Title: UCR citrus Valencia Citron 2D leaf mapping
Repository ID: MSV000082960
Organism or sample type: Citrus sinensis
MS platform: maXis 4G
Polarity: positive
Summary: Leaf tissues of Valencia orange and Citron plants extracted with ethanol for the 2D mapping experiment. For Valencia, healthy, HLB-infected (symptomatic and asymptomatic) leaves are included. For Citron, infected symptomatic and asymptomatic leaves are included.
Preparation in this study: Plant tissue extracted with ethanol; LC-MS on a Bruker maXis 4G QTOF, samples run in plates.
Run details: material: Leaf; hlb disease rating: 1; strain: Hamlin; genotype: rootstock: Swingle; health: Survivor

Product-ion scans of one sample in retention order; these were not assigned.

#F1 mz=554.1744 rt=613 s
209.0112; 14 | 223.0342; 12 | 223.0624; 45 | 225.0427; 74 | 266.9990; 16 | 281.0542; 11 | 283.0270; 11 | 285.0086; 33 | 297.0809; 28 | 299.0599; 53 | 300.0614; 22 | 301.0559; 13 | 355.0740; 38 | 356.0722; 21 | 359.0289; 12 | 371.1019; 100 | 372.0987; 32 | 373.0918; 18

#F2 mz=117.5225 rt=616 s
85.0121; 100 | 107.0214; 95

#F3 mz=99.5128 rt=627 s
88.0056; 44 | 88.0216; 31 | 92.9345; 21 | 97.0103; 100 | 98.0066; 74

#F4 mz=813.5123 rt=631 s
121.1029; 5 | 127.0347; 5 | 184.9830; 7 | 187.0953; 7 | 225.0919; 4 | 261.2309; 5 | 315.1758; 5 | 350.2169; 6 | 385.1297; 9 | 509.8185; 5 | 519.2878; 9 | 520.2937; 5 | 612.4819; 11 | 675.6117; 4 | 753.5275; 4 | 769.1851; 5 | 809.5673; 5 | 813.5122; 100

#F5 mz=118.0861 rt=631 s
76.9328; 17 | 118.0849; 100

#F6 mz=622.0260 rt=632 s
226.9148; 9 | 228.8947; 12 | 229.1349; 7 | 279.1317; 9 | 337.0903; 9 | 337.2690; 8 | 351.9550; 8 | 370.9583; 8 | 393.9773; 15 | 404.6808; 8 | 409.1682; 9 | 413.9830; 8 | 487.7772; 10 | 540.0093; 13 | 598.0022; 12 | 601.0811; 7 | 619.4048; 9 | 622.0265; 100

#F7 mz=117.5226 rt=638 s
92.9524; 100 | 94.9466; 67 | 104.9404; 60

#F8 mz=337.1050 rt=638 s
115.8723; 15 | 115.9636; 12 | 142.1197; 17 | 184.9895; 10 | 199.1517; 8 | 240.2327; 16 | 292.8744; 13 | 292.9085; 16 | 295.9215; 8 | 296.9242; 9 | 301.2942; 10 | 303.3134; 14 | 311.9319; 5 | 312.1882; 8 | 319.3023; 12 | 322.1089; 7 | 337.1072; 100

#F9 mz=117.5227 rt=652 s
95.0120; 87 | 112.9527; 100

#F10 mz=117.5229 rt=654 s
76.9344; 100 | 85.1069; 96 | 93.9428; 96 | 114.9564; 83 | 115.9650; 58

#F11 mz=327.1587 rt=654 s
115.9634; 37 | 116.9736; 14 | 212.0428; 12 | 229.0495; 13 | 233.9050; 16 | 235.9002; 22 | 237.0729; 15 | 241.0466; 18 | 245.8751; 14 | 256.0703; 13 | 256.8960; 16 | 261.8916; 24 | 263.8866; 36 | 271.0923; 24 | 279.9034; 48 | 297.1142; 17 | 325.3229; 13 | 327.1552; 100

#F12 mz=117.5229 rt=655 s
76.9338; 75 | 85.9461; 96 | 94.9440; 100 | 115.9657; 63

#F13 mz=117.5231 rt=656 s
74.9367; 53 | 94.9434; 91 | 98.9591; 62 | 108.0224; 100 | 109.9190; 41 | 112.9535; 47 | 114.0143; 68 | 115.9654; 65

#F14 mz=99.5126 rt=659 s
83.9972; 27 | 88.0056; 78 | 97.0114; 100 | 98.0075; 43

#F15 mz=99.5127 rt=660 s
74.9369; 14 | 88.0047; 44 | 97.0088; 100 | 98.0079; 29

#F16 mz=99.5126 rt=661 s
74.9359; 14 | 88.0047; 32 | 96.0140; 13 | 97.0093; 100

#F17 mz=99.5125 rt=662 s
88.0010; 61 | 97.0087; 100 | 98.0017; 28

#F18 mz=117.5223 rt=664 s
94.9424; 96 | 98.9655; 100 | 107.8630; 42

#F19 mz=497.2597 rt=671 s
95.0860; 21 | 131.0009; 24 | 179.0373; 23 | 185.0095; 21 | 199.0307; 20 | 205.0157; 24 | 212.9595; 17 | 215.0130; 21 | 221.0029; 18 | 226.0444; 22 | 227.0341; 27 | 227.0568; 18 | 279.0875; 37 | 323.1110; 21 | 332.1545; 57 | 335.1513; 100 | 335.2609; 31 | 336.1577; 23

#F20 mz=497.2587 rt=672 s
91.0365; 24 | 93.0679; 12 | 109.0996; 16 | 186.9886; 19 | 189.0041; 33 | 203.0218; 21 | 205.0252; 16 | 225.0471; 26 | 227.0373; 15 | 261.2254; 25 | 279.0943; 12 | 332.1529; 38 | 335.1489; 100 | 335.2589; 35 | 336.1489; 32 | 337.1469; 35 | 416.7350; 13 | 479.2984; 26

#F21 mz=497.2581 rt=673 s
85.0273; 13 | 91.0388; 19 | 127.0394; 20 | 155.0033; 11 | 169.0327; 10 | 190.9970; 10 | 225.0401; 16 | 226.0470; 16 | 227.0408; 19 | 243.0509; 10 | 281.0914; 10 | 332.1570; 55 | 334.1412; 10 | 335.1509; 100 | 335.2561; 33 | 336.1517; 19 | 337.1512; 36 | 495.7565; 27

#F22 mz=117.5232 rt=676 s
103.8543; 64 | 104.1258; 100

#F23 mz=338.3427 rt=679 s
81.0708; 8 | 83.0199; 7 | 84.0899; 6 | 97.0635; 6 | 97.1002; 5 | 100.0748; 6 | 114.0865; 6 | 200.8550; 6 | 212.2126; 7 | 246.0797; 7 | 254.2884; 7 | 280.2987; 5 | 291.2480; 6 | 296.3015; 5 | 296.3327; 6 | 321.3163; 8 | 322.3196; 6 | 338.3449; 100

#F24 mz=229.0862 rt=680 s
114.9662; 7 | 129.9695; 10 | 142.9769; 8 | 145.9534; 12 | 155.0840; 6 | 172.0778; 7 | 173.0527; 7 | 175.0370; 9 | 184.9165; 10 | 185.0584; 9 | 186.9777; 24 | 196.0345; 8 | 204.9747; 16 | 211.0709; 8 | 213.0573; 6 | 214.0667; 10 | 227.0697; 9 | 229.0887; 100

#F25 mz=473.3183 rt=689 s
137.1340; 7 | 163.9062; 8 | 192.8942; 7 | 229.1015; 8 | 249.0699; 28 | 250.0728; 6 | 256.2991; 10 | 285.8103; 7 | 305.0162; 12 | 305.1345; 35 | 306.1418; 13 | 360.1358; 8 | 361.1903; 89 | 362.1973; 11 | 417.2613; 42 | 435.4175; 7 | 471.3357; 8 | 473.3235; 100

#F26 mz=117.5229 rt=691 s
96.9507; 100 | 103.9596; 59

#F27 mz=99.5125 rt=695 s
80.8781; 7 | 92.9474; 20 | 93.0029; 11 | 97.0096; 100

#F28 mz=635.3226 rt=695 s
431.1785; 2 | 433.2384; 3 | 447.2122; 7 | 448.2145; 2 | 459.2254; 3 | 460.2267; 11 | 461.2338; 7 | 462.2359; 2 | 474.2372; 3 | 519.2347; 2 | 520.2420; 2 | 533.2392; 6 | 534.2561; 4 | 561.2878; 15 | 562.2908; 4 | 563.2972; 7 | 564.3071; 4 | 635.3240; 100

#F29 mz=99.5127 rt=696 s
74.9399; 9 | 88.0054; 8 | 97.0097; 100 | 98.0063; 12

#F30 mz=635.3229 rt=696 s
446.2025; 2 | 447.2171; 2 | 459.2226; 2 | 461.2372; 5 | 461.2768; 2 | 462.2302; 2 | 517.2658; 2 | 519.2388; 3 | 533.2596; 2 | 534.2627; 2 | 535.2733; 4 | 561.2854; 13 | 562.2875; 4 | 563.2999; 3 | 564.3046; 2 | 589.2909; 2 | 607.3185; 2 | 635.3228; 100

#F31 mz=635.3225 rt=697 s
128.0070; 4 | 190.1409; 4 | 190.9004; 5 | 210.1129; 4 | 375.7223; 4 | 434.2359; 4 | 460.2364; 7 | 461.2270; 6 | 462.2296; 5 | 496.7540; 5 | 515.2343; 4 | 533.2647; 8 | 561.0878; 5 | 561.2884; 13 | 562.2855; 11 | 563.2930; 8 | 564.3074; 6 | 635.3214; 100

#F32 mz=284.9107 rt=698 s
116.9712; 94 | 163.1506; 25 | 193.8673; 23 | 210.8903; 56 | 215.8918; 19 | 222.8760; 39 | 233.9004; 30 | 238.8533; 26 | 238.8777; 36 | 243.8863; 68 | 248.9063; 21 | 251.9093; 57 | 256.8867; 30 | 258.8829; 51 | 261.8929; 93 | 279.9043; 100 | 280.9049; 25 | 283.1900; 43

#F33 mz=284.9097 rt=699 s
116.9727; 28 | 128.9606; 18 | 173.9882; 29 | 195.0038; 18 | 210.8877; 25 | 220.8732; 53 | 228.8960; 40 | 233.9064; 32 | 235.8896; 25 | 238.8796; 26 | 239.8793; 23 | 243.8855; 18 | 245.8857; 27 | 261.8971; 100 | 262.8830; 20 | 263.8904; 27 | 269.9216; 20 | 279.9019; 71

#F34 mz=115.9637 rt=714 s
110.9545; 5 | 115.9646; 100

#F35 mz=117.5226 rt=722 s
94.9431; 100 | 115.9666; 71

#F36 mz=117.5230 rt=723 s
94.9424; 100 | 115.9657; 97

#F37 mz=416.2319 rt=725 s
81.0670; 31 | 95.0871; 31 | 107.0833; 32 | 121.1007; 42 | 133.1020; 31 | 189.0043; 29 | 229.0022; 22 | 243.2083; 18 | 258.0935; 47 | 261.2219; 17 | 262.2271; 35 | 286.1259; 100 | 287.1180; 45 | 288.1225; 37 | 311.0340; 17 | 332.1568; 26 | 409.1897; 24 | 414.7315; 23

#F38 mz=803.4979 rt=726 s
81.0713; 4 | 109.1008; 3 | 123.1172; 3 | 195.0679; 2 | 261.2202; 3 | 332.1509; 2 | 335.1519; 2 | 335.2646; 8 | 412.1807; 2 | 497.3102; 10 | 498.3192; 2 | 520.2941; 6 | 521.2985; 8 | 553.2231; 2 | 799.5213; 100 | 800.5305; 37 | 801.5351; 8 | 803.4984; 29

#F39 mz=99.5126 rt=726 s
87.9996; 30 | 96.9920; 28 | 97.0110; 100 | 98.0064; 84

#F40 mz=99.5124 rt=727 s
88.0045; 19 | 97.0092; 100

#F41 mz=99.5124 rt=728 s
80.9368; 12 | 88.0029; 13 | 97.0106; 100

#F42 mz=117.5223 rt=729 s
76.9314; 100

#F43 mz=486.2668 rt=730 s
85.0270; 11 | 91.0376; 21 | 145.0496; 9 | 175.1398; 9 | 188.9687; 10 | 189.0067; 26 | 197.0642; 12 | 216.0285; 9 | 221.0701; 10 | 310.1001; 53 | 311.1000; 29 | 313.2740; 16 | 335.1505; 29 | 336.1628; 12 | 358.0342; 10 | 358.1456; 100 | 359.1465; 29 | 360.1516; 9

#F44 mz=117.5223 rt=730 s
76.0395; 51 | 94.9433; 54 | 116.0221; 100

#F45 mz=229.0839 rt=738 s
126.0560; 11 | 141.0006; 12 | 144.9864; 14 | 159.9535; 11 | 161.9668; 11 | 163.9608; 16 | 164.9620; 7 | 181.9737; 9 | 184.8887; 7 | 185.8848; 8 | 186.0963; 13 | 186.9839; 9 | 187.0768; 9 | 188.0835; 7 | 201.1406; 13 | 211.0756; 7 | 213.0604; 14 | 229.0833; 100

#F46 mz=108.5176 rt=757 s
92.0498; 42 | 98.0068; 41 | 108.5200; 100

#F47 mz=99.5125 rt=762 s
88.0057; 38 | 89.0012; 10 | 96.9233; 12 | 97.0107; 100 | 97.9902; 16 | 98.0063; 12

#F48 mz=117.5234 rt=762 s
76.9318; 100 | 93.9540; 28 | 95.0064; 65 | 97.9527; 49

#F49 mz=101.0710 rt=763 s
98.0069; 20 | 101.0711; 100

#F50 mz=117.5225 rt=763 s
77.9351; 100 | 94.9422; 78 | 112.9455; 67

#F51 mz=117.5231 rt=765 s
74.9358; 35 | 76.9336; 54 | 94.9468; 48 | 112.0134; 56 | 115.9644; 100

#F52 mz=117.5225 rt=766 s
74.9374; 49 | 76.9342; 63 | 92.9419; 69 | 94.9465; 100 | 96.9334; 63

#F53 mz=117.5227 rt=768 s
105.0198; 100

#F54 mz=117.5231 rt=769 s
76.9304; 30 | 84.0965; 100 | 85.0400; 57 | 98.9507; 62

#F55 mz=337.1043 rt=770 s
109.0785; 7 | 123.1193; 3 | 138.0576; 7 | 190.9007; 12 | 211.9610; 5 | 226.9191; 5 | 322.3259; 7 | 337.1069; 100

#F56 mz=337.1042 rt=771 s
121.1094; 11 | 122.8434; 3 | 159.0550; 7 | 165.1403; 6 | 173.0150; 4 | 177.1629; 4 | 179.0920; 4 | 184.8844; 5 | 186.8772; 6 | 192.0662; 4 | 199.8953; 4 | 207.2128; 4 | 253.1650; 6 | 293.8379; 7 | 312.8418; 3 | 317.2208; 5 | 335.2614; 6 | 337.1045; 100

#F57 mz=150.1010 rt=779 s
93.8690; 10 | 110.0732; 9 | 110.9145; 5 | 111.0729; 15 | 122.0843; 9 | 133.0747; 8 | 150.1026; 100

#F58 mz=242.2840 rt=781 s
85.0961; 14 | 98.1042; 7 | 116.9698; 10 | 130.0790; 9 | 162.1044; 7 | 163.1506; 8 | 176.1042; 7 | 200.0769; 8 | 213.0809; 10 | 222.0119; 7 | 234.8975; 7 | 242.2865; 100

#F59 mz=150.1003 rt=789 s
82.9405; 8 | 106.0367; 10 | 109.0755; 10 | 110.0654; 16 | 123.0873; 11 | 124.0883; 8 | 128.0146; 11 | 129.9601; 7 | 133.0756; 7 | 150.1028; 100

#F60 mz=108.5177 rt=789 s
78.9992; 68 | 88.0055; 100

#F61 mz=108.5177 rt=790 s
96.9863; 100 | 97.0079; 80

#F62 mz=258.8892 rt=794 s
90.9774; 86 | 128.0628; 74 | 129.0664; 60 | 145.0655; 63 | 163.1071; 51 | 175.1131; 77 | 176.1147; 51 | 189.0442; 51 | 189.0745; 54 | 201.0552; 60 | 227.0850; 95 | 229.0519; 51 | 230.1391; 65 | 238.8972; 100 | 240.1778; 54 | 240.2280; 65 | 257.1273; 86 | 257.1602; 91

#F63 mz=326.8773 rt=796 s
90.9743; 54 | 117.9675; 20 | 158.9656; 83 | 210.8832; 24 | 217.0545; 22 | 220.8714; 22 | 233.9047; 36 | 235.9039; 25 | 239.0720; 26 | 261.8980; 100 | 263.8913; 40 | 264.8943; 22 | 271.0946; 37 | 279.9068; 40 | 282.8989; 24 | 284.9115; 60 | 297.1059; 45 | 302.9066; 29

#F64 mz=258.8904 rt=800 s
90.9776; 100 | 118.9686; 40 | 137.1033; 46 | 175.9516; 48 | 185.0856; 46 | 190.9638; 44 | 199.0984; 46 | 202.1435; 40 | 204.1300; 37 | 205.0479; 92 | 213.0851; 40 | 215.0389; 48 | 217.0506; 46 | 231.0404; 44 | 242.1064; 54 | 243.0626; 38 | 257.0674; 40 | 257.2654; 46

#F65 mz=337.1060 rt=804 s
82.9441; 2 | 162.9068; 4 | 174.0301; 11 | 191.8861; 7 | 214.8565; 3 | 252.7183; 7 | 278.8092; 4 | 279.9389; 4 | 289.1432; 3 | 291.1524; 5 | 295.0723; 4 | 335.2651; 4 | 337.1043; 100

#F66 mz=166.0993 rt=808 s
80.0136; 12 | 97.0622; 8 | 121.9616; 11 | 123.0777; 6 | 124.0870; 45 | 125.0672; 11 | 125.0813; 7 | 126.0641; 8 | 136.9749; 10 | 148.0865; 16 | 166.0958; 100

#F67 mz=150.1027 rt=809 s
80.9485; 9 | 91.0476; 6 | 107.0776; 8 | 119.0510; 8 | 134.0713; 6 | 148.1186; 11 | 148.1907; 6 | 150.1006; 100

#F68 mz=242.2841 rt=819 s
90.9767; 15 | 107.9662; 10 | 111.1133; 7 | 116.9708; 11 | 124.0337; 11 | 124.0896; 13 | 162.0989; 9 | 175.0331; 9 | 175.9563; 15 | 181.0546; 11 | 189.0583; 13 | 197.9923; 9 | 198.1064; 8 | 200.1145; 10 | 201.9824; 14 | 216.9794; 14 | 226.1261; 11 | 242.2873; 100

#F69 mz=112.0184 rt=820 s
88.0055; 24 | 90.0004; 16 | 91.0907; 8 | 97.0107; 100 | 97.0865; 7 | 98.0073; 57 | 100.0047; 6 | 100.0181; 12 | 101.0122; 13 | 105.0102; 5 | 106.0152; 63 | 107.0132; 24 | 109.0147; 7 | 110.0151; 25 | 110.0391; 5 | 112.0164; 29

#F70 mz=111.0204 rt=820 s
88.0041; 48 | 88.0676; 11 | 97.0084; 100 | 98.0060; 37 | 106.0157; 77 | 107.0142; 12 | 109.0196; 9 | 111.0206; 11

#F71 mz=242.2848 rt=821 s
84.0922; 7 | 85.1047; 11 | 90.9704; 15 | 97.0669; 7 | 107.9647; 10 | 131.0570; 9 | 133.9734; 11 | 175.1177; 7 | 185.8891; 7 | 199.0848; 9 | 201.9785; 8 | 218.1581; 5 | 224.0550; 11 | 227.0952; 5 | 228.0696; 5 | 228.8960; 6 | 238.8735; 6 | 242.2865; 100

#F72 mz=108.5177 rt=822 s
107.9667; 85 | 108.0584; 90 | 108.9034; 54 | 109.0054; 100

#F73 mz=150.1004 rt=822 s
82.9420; 13 | 108.0489; 10 | 109.0745; 7 | 110.0702; 16 | 124.0841; 7 | 133.0733; 8 | 133.9736; 9 | 135.9664; 4 | 136.0984; 10 | 150.1025; 100

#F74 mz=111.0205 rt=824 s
88.0043; 21 | 89.0018; 9 | 97.0097; 100 | 98.0071; 43 | 99.9935; 11 | 100.0107; 20 | 100.9469; 8 | 106.0164; 31 | 107.0128; 16 | 109.0183; 23 | 111.0168; 13
